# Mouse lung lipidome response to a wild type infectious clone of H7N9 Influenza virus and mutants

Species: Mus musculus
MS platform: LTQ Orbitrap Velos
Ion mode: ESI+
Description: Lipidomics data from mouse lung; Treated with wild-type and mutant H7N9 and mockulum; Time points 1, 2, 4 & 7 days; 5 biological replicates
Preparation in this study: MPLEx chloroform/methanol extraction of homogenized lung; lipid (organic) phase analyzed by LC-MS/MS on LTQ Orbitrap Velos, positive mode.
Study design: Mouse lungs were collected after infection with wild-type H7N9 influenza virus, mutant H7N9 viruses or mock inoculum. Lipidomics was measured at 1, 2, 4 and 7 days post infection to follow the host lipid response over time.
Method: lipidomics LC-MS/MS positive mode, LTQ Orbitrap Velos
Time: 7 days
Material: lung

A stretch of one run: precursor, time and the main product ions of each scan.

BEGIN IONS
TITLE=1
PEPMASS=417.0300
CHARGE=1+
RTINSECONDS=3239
187.162 3
327.007 21
328.007 13
328.916 100
329.967 12
346.933 4
399.302 2
401.050 5
END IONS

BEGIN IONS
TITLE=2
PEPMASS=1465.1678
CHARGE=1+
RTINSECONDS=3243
731.627 60
733.982 3
734.600 70
745.705 4
748.661 9
917.616 100
918.576 2
END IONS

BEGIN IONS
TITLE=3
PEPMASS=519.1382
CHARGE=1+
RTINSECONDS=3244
149.045 73
167.055 17
221.084 16
225.043 9
281.051 84
299.062 100
326.966 12
344.976 37
359.027 12
415.038 12
END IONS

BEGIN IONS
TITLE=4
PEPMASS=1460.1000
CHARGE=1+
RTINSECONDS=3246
692.579 100
707.591 17
725.519 17
742.683 24
768.632 31
803.885 19
858.689 17
922.569 20
940.761 20
1442.204 14
END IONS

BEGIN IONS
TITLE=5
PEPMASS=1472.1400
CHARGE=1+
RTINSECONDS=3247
125.000 4
184.073 100
185.077 21
186.078 12
END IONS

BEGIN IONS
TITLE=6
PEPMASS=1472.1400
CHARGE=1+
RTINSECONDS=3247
734.643 26
735.630 70
736.664 100
737.665 65
738.624 23
749.715 10
750.666 14
751.746 12
920.693 5
1413.147 8
END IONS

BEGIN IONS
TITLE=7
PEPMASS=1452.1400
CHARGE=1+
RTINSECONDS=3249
717.640 4
718.598 100
732.632 10
734.577 60
735.665 6
736.638 3
748.616 13
901.671 4
917.667 7
1393.089 7
END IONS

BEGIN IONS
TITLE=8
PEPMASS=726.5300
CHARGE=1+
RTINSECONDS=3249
361.292 16
362.394 31
363.322 22
364.305 64
365.294 100
366.286 63
708.585 44
END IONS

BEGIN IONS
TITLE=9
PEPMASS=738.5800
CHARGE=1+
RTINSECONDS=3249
125.000 3
184.073 100
185.077 42
186.078 46
187.081 12
END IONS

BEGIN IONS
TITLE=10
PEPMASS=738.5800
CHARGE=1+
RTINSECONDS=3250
184.040 100
184.998 56
186.005 55
186.993 15
679.554 10
END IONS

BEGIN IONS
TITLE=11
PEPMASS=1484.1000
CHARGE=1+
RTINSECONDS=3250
718.777 24
734.602 89
735.711 40
736.640 28
747.649 20
748.657 49
749.606 60
750.675 100
768.656 25
1425.220 16
END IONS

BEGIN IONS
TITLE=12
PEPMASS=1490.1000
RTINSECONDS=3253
551.503 3
573.480 14
697.487 19
748.600 10
756.541 100
757.391 3
END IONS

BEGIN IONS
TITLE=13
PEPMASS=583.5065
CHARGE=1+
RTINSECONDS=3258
261.323 8
267.145 9
269.190 18
277.206 11
279.259 100
285.221 11
287.268 8
491.542 22
547.535 8
565.561 38
END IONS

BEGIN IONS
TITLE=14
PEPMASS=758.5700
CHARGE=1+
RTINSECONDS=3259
184.028 43
553.652 2
574.541 3
575.526 10
698.579 19
699.551 100
END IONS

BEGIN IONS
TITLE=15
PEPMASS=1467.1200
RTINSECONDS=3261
732.623 100
733.580 79
734.606 72
735.603 94
736.601 19
747.736 21
748.641 22
749.778 16
918.724 40
919.765 21
END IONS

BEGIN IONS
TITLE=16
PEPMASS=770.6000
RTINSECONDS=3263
184.036 100
185.030 26
185.994 10
629.656 3
711.520 8
727.496 10
770.591 2
END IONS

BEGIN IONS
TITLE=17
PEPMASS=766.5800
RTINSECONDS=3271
183.967 100
478.327 3
480.316 2
526.334 10
625.539 28
637.808 2
706.527 10
707.556 16
748.661 2
END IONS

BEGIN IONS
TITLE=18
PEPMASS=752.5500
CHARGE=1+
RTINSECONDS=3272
364.259 50
365.253 73
366.345 42
388.400 40
389.347 32
390.298 60
391.297 100
392.328 53
611.586 27
734.675 78
END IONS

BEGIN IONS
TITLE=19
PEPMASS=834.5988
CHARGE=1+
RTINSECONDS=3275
183.966 100
267.943 4
506.290 5
560.262 6
649.546 6
650.575 5
773.679 9
774.559 45
775.567 17
816.559 6
END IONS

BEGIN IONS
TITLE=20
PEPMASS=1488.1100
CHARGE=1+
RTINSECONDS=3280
571.480 17
697.529 10
744.755 14
753.922 24
754.724 42
756.750 18
1091.905 8
1121.119 100
1121.975 14
1123.830 14
END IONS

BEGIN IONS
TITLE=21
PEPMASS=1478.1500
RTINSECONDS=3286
718.631 3
734.614 53
744.619 100
745.326 3
748.684 12
758.703 12
760.681 3
917.688 9
927.750 5
1419.139 4
END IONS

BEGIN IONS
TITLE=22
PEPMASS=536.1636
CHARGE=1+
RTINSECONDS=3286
149.045 64
167.055 13
221.084 13
223.064 10
281.051 76
299.062 100
341.018 10
344.976 29
359.029 15
415.037 35
END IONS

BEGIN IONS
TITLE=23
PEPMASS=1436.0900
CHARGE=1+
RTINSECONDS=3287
308.119 19
693.015 13
702.508 40
734.705 25
760.750 14
858.696 94
859.596 100
884.730 40
885.750 57
917.878 11
END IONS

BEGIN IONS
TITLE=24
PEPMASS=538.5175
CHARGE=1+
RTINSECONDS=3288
149.045 60
151.042 19
184.073 100
281.051 47
282.052 19
283.048 50
299.062 57
300.063 25
301.059 77
417.035 51
END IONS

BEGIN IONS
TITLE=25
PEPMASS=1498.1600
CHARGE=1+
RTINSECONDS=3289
125.000 4
184.073 100
185.077 22
186.078 10
198.089 2
1297.190 4
END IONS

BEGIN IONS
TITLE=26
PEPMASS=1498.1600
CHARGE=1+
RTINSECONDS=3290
734.606 22
735.605 57
736.624 77
737.633 61
738.618 20
760.657 22
761.636 67
762.640 100
763.717 72
764.648 24
END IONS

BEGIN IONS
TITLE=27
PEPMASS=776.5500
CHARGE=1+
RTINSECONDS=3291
184.057 17
387.377 39
388.333 30
389.417 12
390.316 100
391.283 7
635.616 24
716.599 10
717.601 7
758.620 28
END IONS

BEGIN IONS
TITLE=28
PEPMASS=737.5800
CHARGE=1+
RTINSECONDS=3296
125.000 3
184.073 100
185.077 34
186.078 28
187.081 4
END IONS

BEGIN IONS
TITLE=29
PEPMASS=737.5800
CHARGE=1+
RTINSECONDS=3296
183.983 100
184.980 45
185.979 35
187.000 6
END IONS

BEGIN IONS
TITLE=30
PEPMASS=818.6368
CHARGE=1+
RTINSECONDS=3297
184.014 19
633.585 8
677.557 33
758.545 15
759.588 22
760.619 100
761.720 3
800.690 6
END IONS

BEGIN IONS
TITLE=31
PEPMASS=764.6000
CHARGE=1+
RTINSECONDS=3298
125.000 8
127.004 3
184.073 100
185.077 38
186.078 39
187.081 9
END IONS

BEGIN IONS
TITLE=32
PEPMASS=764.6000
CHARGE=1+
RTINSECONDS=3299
184.031 100
185.024 40
186.012 40
187.004 12
581.581 4
623.622 8
705.567 13
721.663 4
746.618 7
END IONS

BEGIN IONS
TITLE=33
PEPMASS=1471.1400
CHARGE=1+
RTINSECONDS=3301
734.677 44
735.641 100
736.645 92
737.620 41
749.636 17
750.671 18
751.647 9
918.709 5
919.749 6
1412.320 6
END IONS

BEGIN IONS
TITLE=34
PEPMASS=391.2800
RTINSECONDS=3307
113.057 33
148.967 95
166.986 17
261.081 19
279.134 100
373.321 7
END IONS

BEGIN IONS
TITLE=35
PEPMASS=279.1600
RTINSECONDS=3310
137.094 2
149.039 29
167.041 6
204.994 100
219.256 4
221.234 5
223.181 4
237.167 4
243.279 8
261.134 35
END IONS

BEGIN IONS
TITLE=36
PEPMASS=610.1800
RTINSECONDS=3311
149.045 24
184.073 26
221.084 35
239.095 16
281.051 22
285.009 47
299.062 27
344.976 8
355.070 100
400.985 17
END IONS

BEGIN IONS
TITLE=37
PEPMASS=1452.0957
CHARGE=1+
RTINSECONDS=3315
692.712 38
706.659 10
718.734 100
732.712 14
734.689 73
748.667 10
760.588 27
761.588 9
901.835 9
917.954 11
END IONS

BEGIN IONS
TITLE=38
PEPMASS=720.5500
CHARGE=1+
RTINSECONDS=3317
183.993 11
551.542 33
577.573 10
578.583 14
579.543 100
580.249 5
END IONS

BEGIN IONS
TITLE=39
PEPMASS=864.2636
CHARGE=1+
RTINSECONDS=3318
281.041 14
355.123 100
371.142 20
429.132 23
445.153 25
503.171 35
577.270 16
814.589 19
815.267 84
829.316 29
END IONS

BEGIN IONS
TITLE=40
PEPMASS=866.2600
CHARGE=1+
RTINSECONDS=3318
355.099 39
356.065 25
357.096 29
431.122 12
447.108 9
503.183 10
505.146 18
579.212 13
817.149 100
831.278 26
END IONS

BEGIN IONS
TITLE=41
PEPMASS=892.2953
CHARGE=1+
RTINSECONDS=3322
281.011 22
340.980 13
355.026 100
371.077 14
429.093 24
445.113 20
503.047 27
577.017 17
815.120 51
829.219 25
END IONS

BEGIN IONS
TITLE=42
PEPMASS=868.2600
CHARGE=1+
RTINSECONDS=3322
355.140 23
356.120 16
357.158 38
358.112 20
359.074 13
447.230 12
505.225 12
818.097 15
819.206 100
833.346 37
END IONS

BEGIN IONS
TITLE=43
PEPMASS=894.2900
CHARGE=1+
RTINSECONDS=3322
355.069 91
356.080 54
357.171 100
429.222 29
430.285 26
431.152 31
447.219 25
505.168 30
817.317 85
831.396 35
END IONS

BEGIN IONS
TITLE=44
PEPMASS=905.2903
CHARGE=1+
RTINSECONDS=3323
293.072 35
635.480 45
637.202 47
638.091 57
774.828 41
776.612 53
845.722 82
869.918 45
886.773 95
887.636 100
END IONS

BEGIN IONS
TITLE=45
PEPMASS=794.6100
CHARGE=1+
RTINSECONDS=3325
184.021 25
651.658 4
652.809 16
653.582 100
654.413 4
END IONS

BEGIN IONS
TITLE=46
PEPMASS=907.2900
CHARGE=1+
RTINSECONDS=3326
341.065 34
355.147 53
356.071 29
429.173 83
430.076 100
639.970 29
847.633 66
848.608 37
888.809 32
889.824 74
END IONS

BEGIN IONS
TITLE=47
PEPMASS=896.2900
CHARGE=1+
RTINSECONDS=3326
355.079 46
356.076 44
357.070 100
358.152 47
431.108 26
447.222 28
505.173 26
581.072 24
819.216 90
833.262 56
END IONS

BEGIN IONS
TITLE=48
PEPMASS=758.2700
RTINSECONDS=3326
183.976 51
574.542 12
575.519 3
697.677 11
698.560 100
699.503 23
739.641 4
END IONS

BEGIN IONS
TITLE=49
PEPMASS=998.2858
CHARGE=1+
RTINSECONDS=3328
281.072 17
341.035 10
355.164 38
371.109 13
429.163 32
445.140 12
503.175 37
725.161 4
961.669 6
963.170 100
END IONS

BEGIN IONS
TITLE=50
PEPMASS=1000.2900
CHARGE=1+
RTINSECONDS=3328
281.076 16
355.152 16
429.195 16
430.173 15
431.220 22
503.163 39
504.223 16
505.225 18
964.387 15
965.339 100
END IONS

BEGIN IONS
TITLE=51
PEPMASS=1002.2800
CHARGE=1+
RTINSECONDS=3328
355.147 9
357.190 24
373.185 10
431.294 20
447.175 9
505.172 15
506.100 12
507.204 10
966.232 17
967.327 100
END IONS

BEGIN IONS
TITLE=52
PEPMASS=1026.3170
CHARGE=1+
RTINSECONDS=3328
266.900 14
280.958 34
341.089 22
355.010 50
371.039 40
429.023 100
445.091 42
503.064 83
519.135 7
963.119 46
END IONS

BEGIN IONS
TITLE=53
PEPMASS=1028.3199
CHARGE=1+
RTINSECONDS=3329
281.008 65
341.035 52
356.054 35
429.152 79
430.153 57
431.160 37
503.203 60
504.159 39
505.144 50
965.162 100
END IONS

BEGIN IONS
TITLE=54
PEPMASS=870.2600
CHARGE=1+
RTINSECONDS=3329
184.073 100
204.153 16
209.149 15
214.776 17
359.068 21
365.395 16
524.535 19
524.987 17
751.595 15
810.215 16
END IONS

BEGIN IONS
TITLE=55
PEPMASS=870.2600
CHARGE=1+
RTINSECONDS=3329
355.100 14
356.073 17
357.113 35
358.058 30
359.112 38
373.125 13
449.180 12
820.175 19
821.260 100
835.281 49
END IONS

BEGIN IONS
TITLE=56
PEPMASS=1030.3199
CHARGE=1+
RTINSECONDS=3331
267.119 40
282.178 45
341.032 35
357.102 80
429.141 46
430.235 63
431.201 52
505.194 93
506.287 42
967.283 100
END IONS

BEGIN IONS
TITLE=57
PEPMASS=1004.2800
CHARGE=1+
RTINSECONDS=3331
357.050 13
358.128 9
431.208 22
432.205 14
433.239 16
505.126 12
506.255 20
507.197 15
509.072 13
969.290 100
END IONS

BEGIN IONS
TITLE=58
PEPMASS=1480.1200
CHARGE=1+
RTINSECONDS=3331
720.649 70
734.636 78
735.617 45
744.603 46
745.693 85
746.725 100
748.681 19
760.691 76
903.691 17
1421.177 20
END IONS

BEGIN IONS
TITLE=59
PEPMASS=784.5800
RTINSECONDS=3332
184.023 29
599.551 3
600.574 15
601.557 8
723.849 15
724.599 100
725.501 54
726.211 3
END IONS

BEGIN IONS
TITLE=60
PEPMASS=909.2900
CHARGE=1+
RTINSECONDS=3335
283.161 60
355.191 26
430.203 24
431.208 30
649.611 100
800.485 24
849.702 77
850.663 63
864.798 60
891.802 35
END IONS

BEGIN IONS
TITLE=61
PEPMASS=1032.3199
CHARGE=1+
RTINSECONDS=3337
343.117 34
357.165 43
358.152 35
373.194 42
431.181 59
433.201 59
505.251 35
506.198 58
507.248 100
969.286 71
END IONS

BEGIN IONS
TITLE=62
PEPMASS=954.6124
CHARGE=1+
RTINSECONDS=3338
264.232 31
340.256 39
606.622 41
612.704 30
673.547 30
710.785 40
760.514 54
910.972 32
925.902 30
936.791 100
END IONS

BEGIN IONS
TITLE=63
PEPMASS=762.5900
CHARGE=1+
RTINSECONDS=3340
184.066 100
185.051 24
186.062 10
END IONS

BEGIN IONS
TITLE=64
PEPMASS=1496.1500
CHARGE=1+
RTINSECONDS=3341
734.641 57
735.644 94
736.651 53
749.703 14
760.649 55
761.669 100
762.650 61
774.723 10
775.710 16
776.655 10
END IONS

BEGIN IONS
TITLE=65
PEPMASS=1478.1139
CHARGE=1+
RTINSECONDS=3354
718.565 38
719.694 66
734.693 54
735.592 27
744.670 100
745.617 100
748.728 26
759.813 21
760.698 35
761.760 21
END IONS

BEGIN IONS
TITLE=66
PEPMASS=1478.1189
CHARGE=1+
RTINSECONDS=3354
718.690 32
734.622 56
744.590 100
748.668 16
758.713 18
760.699 37
774.704 8
927.597 7
943.718 9
1419.216 9
END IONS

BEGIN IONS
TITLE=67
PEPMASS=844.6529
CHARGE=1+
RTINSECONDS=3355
183.984 22
659.626 50
660.496 3
703.603 100
784.585 7
785.574 18
786.682 16
800.751 4
808.617 7
826.622 29
END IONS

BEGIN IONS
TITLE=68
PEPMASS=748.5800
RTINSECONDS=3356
184.052 100
364.258 49
364.936 3
385.297 21
607.575 4
650.584 6
688.560 2
689.582 3
705.551 7
730.598 9
END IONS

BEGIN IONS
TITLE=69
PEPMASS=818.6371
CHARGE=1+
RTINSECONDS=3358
183.970 13
633.680 10
676.869 2
677.634 43
758.581 2
759.584 4
760.658 100
761.521 3
775.498 2
800.619 8
END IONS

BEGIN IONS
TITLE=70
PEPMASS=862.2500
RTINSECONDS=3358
184.021 100
341.000 23
355.056 28
371.052 40
429.063 35
445.177 44
519.217 12
677.748 8
760.689 8
844.738 10
END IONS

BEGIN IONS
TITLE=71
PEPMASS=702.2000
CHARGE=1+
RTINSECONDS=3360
237.079 100
238.080 28
239.076 34
311.098 4
312.098 2
313.096 2
END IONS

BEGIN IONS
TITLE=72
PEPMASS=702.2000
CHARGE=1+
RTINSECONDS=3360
207.083 8
237.083 100
238.099 34
239.079 40
311.128 14
312.135 7
313.141 11
387.117 5
561.729 5
684.998 6
END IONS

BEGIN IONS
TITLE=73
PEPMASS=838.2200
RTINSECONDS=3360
184.016 100
357.029 32
371.071 33
372.085 26
373.081 57
431.058 44
447.123 58
448.110 33
449.159 37
653.564 53
END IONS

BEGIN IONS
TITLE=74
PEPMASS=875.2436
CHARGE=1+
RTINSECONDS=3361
183.975 44
292.149 100
293.079 17
691.607 22
814.790 30
815.696 66
816.612 38
838.705 19
856.636 74
857.710 79
END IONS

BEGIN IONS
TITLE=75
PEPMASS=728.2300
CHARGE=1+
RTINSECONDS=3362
363.333 19
364.283 89
365.291 79
366.255 20
390.426 11
586.624 9
587.591 100
669.643 27
709.593 31
710.608 25
END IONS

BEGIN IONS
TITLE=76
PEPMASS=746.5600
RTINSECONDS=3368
183.990 41
184.992 5
577.572 8
603.565 8
604.626 12
605.583 100
703.530 12
728.710 2
END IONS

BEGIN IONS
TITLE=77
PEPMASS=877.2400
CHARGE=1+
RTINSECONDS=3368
300.132 92
478.387 79
504.429 49
578.269 68
760.678 62
816.624 68
817.634 100
858.722 49
859.765 58
860.670 51
END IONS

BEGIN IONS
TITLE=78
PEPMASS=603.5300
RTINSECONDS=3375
135.081 13
175.126 15
245.186 18
249.180 16
263.210 80
265.229 56
267.236 48
319.246 100
529.612 36
547.627 19
END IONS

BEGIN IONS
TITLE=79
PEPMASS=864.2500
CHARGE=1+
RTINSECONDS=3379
184.068 100
281.038 42
355.093 84
371.106 37
429.122 39
445.137 69
447.192 33
782.718 72
815.323 54
829.418 32
END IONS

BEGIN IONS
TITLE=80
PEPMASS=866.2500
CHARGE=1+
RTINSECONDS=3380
283.191 25
355.094 37
357.027 51
431.081 30
783.585 52
806.581 42
807.626 29
817.065 100
831.247 36
848.616 26
END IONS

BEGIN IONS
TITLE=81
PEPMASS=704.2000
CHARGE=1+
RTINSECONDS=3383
184.012 100
237.016 82
237.998 46
238.993 90
239.967 22
241.010 16
311.011 16
313.039 25
685.593 17
686.812 23
END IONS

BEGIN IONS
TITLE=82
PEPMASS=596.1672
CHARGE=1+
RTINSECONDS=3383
149.045 17
221.084 29
239.095 14
281.051 16
285.010 33
299.062 19
355.070 100
400.984 11
415.037 9
418.995 7
END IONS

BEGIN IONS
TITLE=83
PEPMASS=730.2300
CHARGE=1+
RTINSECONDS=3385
184.012 100
237.149 22
255.200 26
309.281 31
588.685 40
589.602 70
653.224 19
670.639 47
671.521 21
681.179 79
END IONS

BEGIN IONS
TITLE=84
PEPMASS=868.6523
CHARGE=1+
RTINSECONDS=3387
184.079 7
584.340 9
657.643 5
683.688 71
727.731 9
808.657 7
809.685 17
810.682 100
833.389 6
850.762 33
END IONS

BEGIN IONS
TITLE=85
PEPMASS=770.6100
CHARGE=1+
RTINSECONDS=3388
184.054 27
627.648 6
628.732 13
629.620 100
630.240 4
711.507 7
END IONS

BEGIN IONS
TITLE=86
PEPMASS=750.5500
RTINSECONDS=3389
183.992 38
184.990 9
361.256 17
364.218 100
365.136 6
387.270 46
390.273 88
609.579 10
626.560 7
732.525 31
END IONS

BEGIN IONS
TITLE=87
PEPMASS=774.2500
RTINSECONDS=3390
120.966 7
164.008 18
184.073 100
185.077 5
385.274 4
491.254 6
611.540 5
633.522 12
649.516 5
731.499 33
END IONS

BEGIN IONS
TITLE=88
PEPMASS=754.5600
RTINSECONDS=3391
146.982 46
184.073 20
364.262 13
365.264 20
389.305 49
390.309 100
391.312 83
549.482 19
571.469 45
695.452 23
END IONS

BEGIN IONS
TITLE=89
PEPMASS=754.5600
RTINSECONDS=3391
364.276 68
365.266 100
366.264 48
389.317 22
390.315 43
391.309 35
571.488 4
613.578 24
695.541 31
736.587 35
END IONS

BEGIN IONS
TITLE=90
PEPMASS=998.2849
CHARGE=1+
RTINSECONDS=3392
355.126 39
370.143 31
371.106 54
388.139 27
429.139 89
503.144 58
956.708 28
963.284 100
979.880 45
980.859 50
END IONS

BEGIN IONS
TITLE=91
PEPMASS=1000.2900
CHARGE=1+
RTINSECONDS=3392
281.048 56
356.161 29
429.037 40
503.235 27
758.599 27
760.733 27
940.294 49
965.164 100
981.845 48
982.695 45
END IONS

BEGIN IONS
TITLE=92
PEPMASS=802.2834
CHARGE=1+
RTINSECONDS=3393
183.997 93
390.301 33
413.327 13
416.266 34
618.596 14
742.569 77
743.569 35
744.567 17
783.618 14
784.606 100
END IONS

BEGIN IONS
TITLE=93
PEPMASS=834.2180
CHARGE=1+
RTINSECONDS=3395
146.982 8
184.073 100
223.063 16
281.051 15
285.010 20
299.062 20
341.018 8
355.070 58
359.029 11
650.519 13
END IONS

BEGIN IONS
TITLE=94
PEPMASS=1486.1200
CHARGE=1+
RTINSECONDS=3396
735.562 58
737.696 100
749.753 41
751.838 58
752.694 40
756.769 22
765.787 54
766.856 29
768.733 37
1468.428 20
END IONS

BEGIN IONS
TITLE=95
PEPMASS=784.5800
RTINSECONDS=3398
183.973 78
184.980 4
599.559 3
600.521 15
601.528 8
643.599 13
723.534 9
724.540 100
725.495 52
766.621 4
END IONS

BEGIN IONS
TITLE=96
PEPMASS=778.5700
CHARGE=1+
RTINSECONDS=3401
385.278 17
386.290 34
387.287 23
389.315 34
390.279 90
392.289 68
393.288 100
394.296 52
637.583 16
760.609 50
END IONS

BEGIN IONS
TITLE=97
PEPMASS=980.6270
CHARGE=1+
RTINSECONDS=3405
281.046 53
353.106 21
355.097 37
429.106 56
503.219 35
712.395 19
772.814 27
800.734 18
921.727 32
962.889 100
END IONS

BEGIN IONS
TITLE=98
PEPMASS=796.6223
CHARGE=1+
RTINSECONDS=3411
184.029 94
185.034 5
627.644 6
653.634 7
654.648 16
655.626 100
656.266 4
737.643 6
778.726 2
END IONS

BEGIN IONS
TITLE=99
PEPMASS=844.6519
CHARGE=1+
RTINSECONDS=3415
184.050 11
506.124 5
637.321 5
659.600 65
661.656 6
703.653 35
785.544 28
786.720 100
800.705 5
826.633 21
END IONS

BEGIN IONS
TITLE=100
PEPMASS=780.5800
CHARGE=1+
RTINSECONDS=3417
389.350 18
390.302 86
391.275 100
392.264 42
393.261 5
394.304 5
639.593 8
721.562 15
761.671 4
762.631 28
END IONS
